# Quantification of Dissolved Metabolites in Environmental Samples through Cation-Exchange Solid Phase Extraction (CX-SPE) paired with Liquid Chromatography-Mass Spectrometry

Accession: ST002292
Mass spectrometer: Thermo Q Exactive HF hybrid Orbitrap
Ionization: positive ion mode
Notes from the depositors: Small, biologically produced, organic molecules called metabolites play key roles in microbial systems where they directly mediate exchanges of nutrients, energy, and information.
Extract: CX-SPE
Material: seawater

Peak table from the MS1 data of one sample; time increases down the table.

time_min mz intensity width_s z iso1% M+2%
1.99 203.070 3.0e4 5 - - -
1.99 201.113 3.0e4 6 - - -
2.01 167.107 1.3e5 9 - - -
2.01 445.000 1.1e5 6 - - -
2.01 226.090 9.4e4 8 - - -
2.01 457.072 8.2e4 6 - - -
2.01 423.018 7.2e4 5 - - -
2.01 332.164 7.1e4 5 - - -
2.01 125.096 6.0e4 10 - - -
2.01 229.122 5.5e4 4 - - -
2.01 223.004 5.3e4 5 - - -
2.01 260.959 4.8e4 6 - - -
2.01 355.934 4.1e4 21 - - -
2.01 181.105 3.5e4 5 - - -
2.01 663.204 3.5e4 4 - - -
2.01 291.137 3.4e4 5 - - -
2.01 81.071 2.9e4 6 - - -
2.03 284.207 1.3e5 7 - - -
2.03 466.982 7.6e4 6 - - -
2.03 185.117 7.1e4 9 - - -
2.03 264.030 6.7e4 5 - - -
2.03 153.102 5.0e4 30 - - -
2.03 288.181 4.8e4 33 - - -
2.03 93.070 3.7e4 4 - - -
2.03 244.154 3.1e4 11 - - -
2.04 192.102 1.1e5 27 - - -
2.04 171.102 4.1e4 8 - - -
2.04 215.103 2.7e4 6 - - -
2.06 456.074 1.0e5 10 - - -
2.06 248.186 1.0e5 7 - - -
2.06 454.347 5.6e4 15 - - -
2.06 273.058 5.3e4 6 - - -
2.06 260.150 5.0e4 8 - - -
2.06 111.044 4.3e4 4 - - -
2.06 199.097 4.3e4 11 - - -
2.06 381.238 3.9e4 13 - - -
2.06 301.176 3.7e4 13 - - -
2.06 296.170 3.6e4 11 - - -
2.06 218.081 3.6e4 4 - - -
2.06 244.118 3.4e4 7 - - -
2.06 215.139 3.0e4 8 - - -
2.06 255.134 2.8e4 7 - - -
2.07 177.102 4.5e4 20 - - -
2.07 113.060 3.2e4 31 - - -
2.07 170.081 3.1e4 6 - - -
2.09 227.992 4.0e4 4 - - -
2.09 274.202 3.3e4 4 - - -
2.09 128.071 3.0e4 8 - - -
2.09 91.095 2.6e4 10 - - -
2.10 174.092 1.2e5 11 - - -
2.10 174.113 9.7e4 8 - - -
2.10 127.021 9.1e4 6 - - -
2.10 274.165 6.0e4 19 - - -
2.10 246.134 4.6e4 24 - - -
2.10 332.254 4.1e4 5 - - -
2.10 199.116 2.8e4 10 - - -
2.10 205.097 2.3e4 4 - - -
2.10 193.002 2.2e4 8 - - -
2.12 216.159 6.8e4 14 - - -
2.12 134.071 5.7e4 10 - - -
2.12 340.259 5.1e4 10 - - -
2.12 274.212 4.2e4 6 - - -
2.12 160.133 3.3e4 11 - - -
2.12 287.160 3.2e4 7 - - -
2.12 79.042 2.6e4 19 - - -
2.14 402.234 5.2e4 7 - - -
2.15 442.058 9.1e4 7 - - -
2.15 271.996 8.3e4 6 - - -
2.15 143.118 8.0e4 8 - - -
2.15 164.107 7.7e4 13 - - -
2.15 133.086 6.7e4 7 - - -
2.15 177.112 4.4e4 7 - - -
2.15 277.199 3.7e4 13 - - -
2.15 186.222 3.4e4 24 - - -
2.15 578.274 2.8e4 8 - - -
2.15 209.154 2.8e4 10 - - -
2.15 280.121 2.7e4 16 - - -
2.17 122.060 8.9e4 10 - - -
2.17 197.100 6.0e4 10 - - -
2.17 145.076 5.4e4 64 - - -
2.17 146.118 3.9e4 5 - - -
2.17 164.007 3.6e4 22 - - -
2.17 324.077 3.2e4 10 - - -
2.17 313.996 3.1e4 13 - - -
2.17 458.026 2.9e4 8 - - -
2.17 302.305 2.8e4 9 - - -
2.17 297.160 2.7e4 18 - - -
2.18 128.107 1.4e5 11 - - -
2.18 286.118 1.1e5 5 - - -
2.18 257.027 8.5e4 5 - - -
2.18 239.016 4.8e4 4 - - -
2.18 196.108 3.0e4 5 - - -
2.18 139.988 2.9e4 9 - - -
2.18 275.278 2.8e4 11 - - -
2.18 136.103 2.7e4 4 - - -
2.18 272.143 2.6e4 13 - - -
2.20 129.102 8.1e4 10 - - -
2.20 229.155 4.8e4 11 - - -
2.20 394.234 4.2e4 24 - - -
2.20 225.160 4.0e4 10 - - -
2.20 219.113 3.4e4 13 - - -
2.20 202.050 2.9e4 4 - - -
2.21 155.118 1.1e5 9 - - -
2.21 161.071 3.5e4 6 - - -
2.23 178.086 1.2e5 11 - - -
2.23 358.208 1.1e5 5 - - -
2.23 163.087 6.1e4 14 - - -
2.23 173.129 5.6e4 14 - - -
2.25 140.034 1.4e5 5 - - -
2.25 98.061 1.4e5 5 - - -
2.25 272.102 1.3e5 10 - - -
2.25 181.097 1.3e5 9 - - -
2.25 91.055 1.3e5 46 - - -
2.25 237.123 1.2e5 7 - - -
2.25 172.097 1.0e5 5 - - -
2.25 188.071 9.6e4 9 - - -
2.25 187.144 9.2e4 4 - - -
2.25 155.107 8.6e4 5 - - -
2.25 202.086 8.4e4 22 - - -
2.25 120.081 7.3e4 8 - - -
2.25 226.144 7.0e4 8 - - -
2.25 97.065 6.8e4 46 - - -
2.25 146.060 6.8e4 10 - - -
2.25 209.129 6.7e4 10 - - -
2.25 169.086 6.7e4 6 - - -
2.25 184.097 6.3e4 10 - - -
2.25 242.175 6.0e4 6 - - -
2.25 185.129 5.7e4 15 - - -
2.25 207.066 5.7e4 6 - - -
2.25 217.155 5.6e4 14 - - -
2.25 295.165 5.6e4 13 - - -
2.25 222.076 5.1e4 8 - - -
2.25 201.124 4.6e4 10 - - -
2.25 204.123 4.4e4 5 - - -
2.25 263.139 4.4e4 20 - - -
2.25 156.139 4.3e4 4 - - -
2.25 293.150 4.1e4 8 - - -
2.25 245.150 4.0e4 7 - - -
2.25 150.055 3.8e4 8 - - -
2.25 134.097 3.7e4 14 - - -
2.25 135.055 3.3e4 6 - - -
2.25 221.129 3.3e4 9 - - -
2.25 68.050 3.2e4 217 - - -
2.25 306.170 3.1e4 20 - - -
2.25 93.070 3.0e4 8 - - -
2.26 89.060 1.4e5 4 - - -
2.26 198.113 1.3e5 5 - - -
2.26 139.087 1.3e5 21 - - -
2.26 246.113 1.3e5 5 - - -
2.26 142.086 1.3e5 33 - - -
2.26 182.118 1.2e5 10 - - -
2.26 249.124 1.2e5 15 - - -
2.26 195.077 1.2e5 5 - - -
2.26 202.144 1.2e5 5 - - -
2.26 242.139 1.2e5 4 - - -
2.26 195.113 1.2e5 6 - - -
2.26 240.123 1.1e5 5 - - -
2.26 220.097 1.1e5 5 - - -
2.26 141.102 1.1e5 6 - - -
2.26 238.108 1.0e5 6 - - -
2.26 183.113 1.0e5 5 - - -
2.26 176.071 9.9e4 5 - - -
2.26 227.139 9.8e4 8 - - -
2.26 252.123 9.5e4 10 - - -
2.26 238.144 9.4e4 40 - - -
2.26 226.108 9.3e4 7 - - -
2.26 191.070 9.2e4 3 - - -
2.26 217.107 9.1e4 7 - - -
2.26 167.082 8.9e4 7 - - -
2.26 232.097 8.9e4 6 - - -
2.26 169.097 8.6e4 10 - - -
2.26 206.081 8.6e4 10 - - -
2.26 106.066 8.6e4 6 - - -
2.26 164.071 8.5e4 6 - - -
2.26 236.128 8.3e4 5 - - -
2.26 216.123 8.1e4 5 - - -
2.26 281.150 8.0e4 6 - - -
2.26 229.118 7.9e4 26 - - -
2.26 190.086 7.9e4 7 - - -
2.26 128.071 7.8e4 8 - - -
2.26 254.139 7.7e4 10 - - -
2.26 267.134 7.7e4 6 - - -
2.26 179.082 7.6e4 5 - - -
2.26 218.081 7.6e4 5 - - -
2.26 214.144 7.3e4 26 - - -
2.26 266.139 7.3e4 7 - - -
2.26 211.108 7.2e4 8 - - -
2.26 170.081 7.1e4 6 - - -
2.26 153.066 7.1e4 6 - - -
2.26 303.203 6.9e4 4 - - -
2.26 235.108 6.9e4 10 - - -
2.26 224.092 6.8e4 7 - - -
2.26 292.155 6.7e4 5 - - -
2.26 209.092 6.6e4 6 - - -
2.26 264.123 6.6e4 5 - - -
2.26 225.123 6.5e4 10 - - -
2.26 155.082 6.4e4 18 - - -
2.26 232.119 6.4e4 7 - - -
2.26 268.155 6.4e4 44 - - -
2.26 250.107 6.4e4 10 - - -
2.26 255.134 6.4e4 5 - - -
2.26 278.139 6.3e4 8 - - -
2.26 286.176 6.1e4 5 - - -
2.26 205.097 6.0e4 5 - - -
2.26 236.092 5.9e4 10 - - -
2.26 243.134 5.9e4 6 - - -
2.26 251.139 5.8e4 9 - - -
2.26 265.118 5.8e4 9 - - -
2.26 241.119 5.4e4 9 - - -
2.26 260.150 5.3e4 7 - - -
2.26 221.092 5.3e4 4 - - -
2.26 232.155 5.3e4 4 - - -
2.26 108.081 5.3e4 31 - - -
2.26 202.108 5.2e4 7 - - -
2.26 280.155 5.2e4 5 - - -
2.26 149.071 5.2e4 10 - - -
2.26 244.155 5.0e4 4 - - -
2.26 86.097 4.9e4 12 - - -
2.26 215.139 4.9e4 5 - - -
2.26 197.092 4.8e4 9 - - -
2.26 207.113 4.8e4 20 - - -
2.26 110.097 4.7e4 10 - - -
2.26 191.082 4.7e4 10 - - -
2.26 262.108 4.7e4 4 - - -
2.26 244.118 4.6e4 10 - - -
2.26 294.134 4.5e4 29 - - -
2.26 276.123 4.5e4 8 - - -
2.26 253.119 4.4e4 8 - - -
2.26 262.165 4.4e4 5 - - -
2.26 273.146 4.1e4 17 - - -
2.26 270.170 4.1e4 14 - - -
2.26 84.081 4.0e4 24 - - -
2.26 329.171 4.0e4 16 - - -
2.26 315.158 3.9e4 11 - - -
2.26 167.118 3.8e4 25 - - -
2.26 251.103 3.8e4 8 - - -
2.26 302.139 3.3e4 17 - - -
2.28 380.174 1.4e5 9 - - -
2.28 163.098 1.1e5 6 - - -
2.28 142.098 1.0e5 9 - - -
2.28 189.124 8.2e4 5 - - -
2.28 394.189 8.1e4 6 - - -
2.28 157.097 7.5e4 21 - - -
2.28 82.066 6.7e4 9 - - -
2.28 190.108 6.7e4 11 - - -
2.28 192.096 6.5e4 7 - - -
2.28 247.166 5.3e4 6 - - -
2.28 140.118 4.5e4 30 - - -
2.28 154.098 3.9e4 21 - - -
2.30 246.181 1.1e5 5 - - -
2.30 105.045 1.1e5 33 - - -
2.30 422.184 1.0e5 27 - - -
2.30 336.148 8.5e4 17 - - -
2.30 578.275 6.8e4 24 - - -
2.30 89.108 6.8e4 36 - - -
2.30 198.124 6.7e4 32 - - -
2.30 128.082 6.6e4 35 - - -
2.30 233.186 5.3e4 4 - - -
2.30 156.077 5.1e4 41 - - -
2.30 315.301 4.4e4 13 - - -
2.30 168.113 3.7e4 25 - - -
2.31 230.248 6.6e4 158 - - -
2.31 245.113 4.4e4 12 - - -
2.31 226.211 3.5e4 29 - - -
2.31 410.184 3.2e4 27 - - -
2.34 193.095 5.2e4 28 - - -
2.36 272.144 6.4e4 30 - - -
2.36 722.510 3.6e4 156 - - -
2.36 150.113 3.5e4 31 - - -
2.36 524.216 2.5e4 29 - - -
2.36 298.177 2.5e4 7 - - -
2.36 111.081 2.1e4 19 - - -
2.36 73.066 2.1e4 16 - - -
2.37 656.254 8.9e4 21 - - -
2.37 505.222 6.6e4 26 - - -
2.37 438.180 5.1e4 21 - - -
2.37 399.347 3.3e4 17 - - -
2.37 258.170 3.0e4 34 - - -
2.37 227.302 2.6e4 15 - - -
2.37 422.202 2.3e4 25 - - -
2.37 339.265 2.1e4 6 - - -
2.39 113.091 9.2e4 39 - - -
2.39 461.139 4.5e4 27 - - -
2.39 383.133 2.5e4 7 - - -
2.39 114.067 2.4e4 37 - - -
2.39 403.234 2.0e4 6 - - -
2.40 126.077 3.6e4 11 - - -
2.40 340.123 2.4e4 8 - - -
2.40 153.077 2.2e4 5 - - -
2.42 211.294 3.3e4 20 - - -
2.42 212.901 3.1e4 26 - - -
2.42 175.098 1.9e4 19 - - -
2.42 182.190 1.8e4 12 - - -
2.44 252.138 3.0e4 22 - - -
2.44 96.058 2.8e4 33 - - -
2.44 251.223 2.3e4 25 - - -
2.44 477.226 1.8e4 6 - - -
2.44 121.076 1.8e4 7 - - -
2.44 91.042 1.8e4 5 - - -
2.45 271.152 1.1e5 33 - - -
2.45 339.621 8.8e4 27 - - -
2.45 550.709 3.3e4 26 - - -
2.45 78.956 2.4e4 21 - - -
2.45 224.100 2.4e4 7 - - -
2.45 202.217 2.0e4 7 - - -
2.47 62.061 1.4e5 225 - - -
2.48 505.121 2.3e4 17 - - -
2.50 636.151 2.7e4 16 - - -
2.50 245.150 1.9e4 6 - - -
2.50 226.054 1.9e4 19 - - -
2.51 166.975 6.2e4 36 - - -
2.51 540.658 1.7e4 5 - - -
2.53 173.079 7.9e4 31 - - -
2.53 213.976 4.8e4 22 - - -
2.53 180.113 2.0e4 7 - - -
2.53 167.093 1.7e4 6 - - -
2.53 112.062 1.7e4 6 - - -
2.55 425.063 3.6e4 14 - - -
2.55 475.297 1.9e4 4 - - -
2.56 193.002 3.3e4 59 - - -
2.56 144.928 2.4e4 25 - - -
2.58 212.033 9.1e4 34 - - -
2.58 256.059 6.2e4 29 - - -
2.58 425.178 5.1e4 47 - - -
2.58 288.144 1.9e4 11 - - -
2.59 62.982 1.3e5 44 - - -
2.59 420.121 1.1e5 33 - - -
2.59 294.033 3.6e4 26 - - -
2.59 236.082 3.1e4 30 - - -
2.59 105.074 2.7e4 21 - - -
2.59 484.058 2.0e4 18 - - -
2.61 82.053 2.0e4 10 - - -
2.61 316.176 1.9e4 11 - - -
2.61 163.123 1.7e4 8 - - -
2.64 369.101 2.4e4 12 - - -
2.64 308.197 2.0e4 8 - - -
2.64 220.170 1.8e4 11 - - -
2.65 405.200 7.1e4 34 1 26 -
2.65 503.124 5.4e4 27 - - -
2.65 323.057 4.0e4 39 - - -
2.65 130.061 3.9e4 17 - - -
2.65 467.147 2.8e4 27 - - -
2.67 292.036 8.1e4 29 - - -
2.67 80.948 4.0e4 29 - - -
2.67 100.087 2.6e4 34 - - -
2.67 194.129 2.2e4 22 - - -
2.67 211.108 2.1e4 9 - - -
2.67 224.128 1.9e4 6 - - -
2.69 313.996 3.6e4 31 - - -
2.69 294.952 3.3e4 23 - - -
2.69 88.022 1.8e4 14 - - -
2.70 282.030 6.0e4 190 - - -
2.70 224.100 2.1e4 9 - - -
2.70 195.076 2.0e4 8 - - -
2.70 204.124 1.8e4 9 - - -
2.70 370.234 1.7e4 17 - - -
2.72 140.986 4.1e4 244 - - -
2.72 452.322 2.2e4 17 - - -
2.72 183.102 2.1e4 13 - - -
2.72 406.057 1.9e4 7 - - -
2.72 506.039 1.7e4 6 - - -
2.73 105.045 1.2e5 8 - - -
2.73 146.060 4.9e4 24 - - -
2.73 398.125 3.0e4 34 - - -
2.73 151.033 2.5e4 12 - - -
2.73 167.093 2.4e4 9 - - -
2.73 209.129 2.1e4 8 - - -
2.73 61.062 1.9e4 5 - - -
2.75 310.045 9.6e4 195 - - -
2.75 126.086 2.9e4 11 - - -
2.75 155.087 2.6e4 29 - - -
2.75 136.971 2.0e4 24 - - -
2.75 329.171 1.9e4 8 - - -
2.75 222.113 1.8e4 13 - - -
2.75 234.186 1.7e4 11 - - -
2.76 121.029 2.4e4 33 - - -
2.78 608.120 3.7e4 4 - - -
2.78 355.102 2.7e4 33 - - -
2.78 199.960 2.1e4 6 - - -
2.80 341.104 9.5e4 27 - - -
2.80 397.032 8.9e4 7 - - -
2.80 586.138 5.5e4 5 - - -
2.80 324.077 5.1e4 35 - - -
2.80 134.097 4.2e4 20 - - -
2.80 172.153 3.9e4 102 - - -
2.80 207.926 3.2e4 6 - - -
2.81 116.107 1.1e5 20 - - -
2.81 269.035 1.0e5 213 - - -
2.81 96.056 9.2e4 12 - - -
2.81 112.062 7.6e4 11 - - -
2.81 107.061 6.9e4 36 - - -
2.81 123.056 6.5e4 20 - - -
2.81 120.056 5.4e4 10 - - -
2.81 144.081 4.2e4 11 - - -
2.81 381.238 3.8e4 7 - - -
2.81 101.108 3.5e4 64 - - -
2.81 106.066 3.4e4 22 - - -
2.81 161.096 2.0e4 11 - - -
2.81 536.166 1.9e4 14 - - -
2.81 212.164 1.8e4 12 - - -
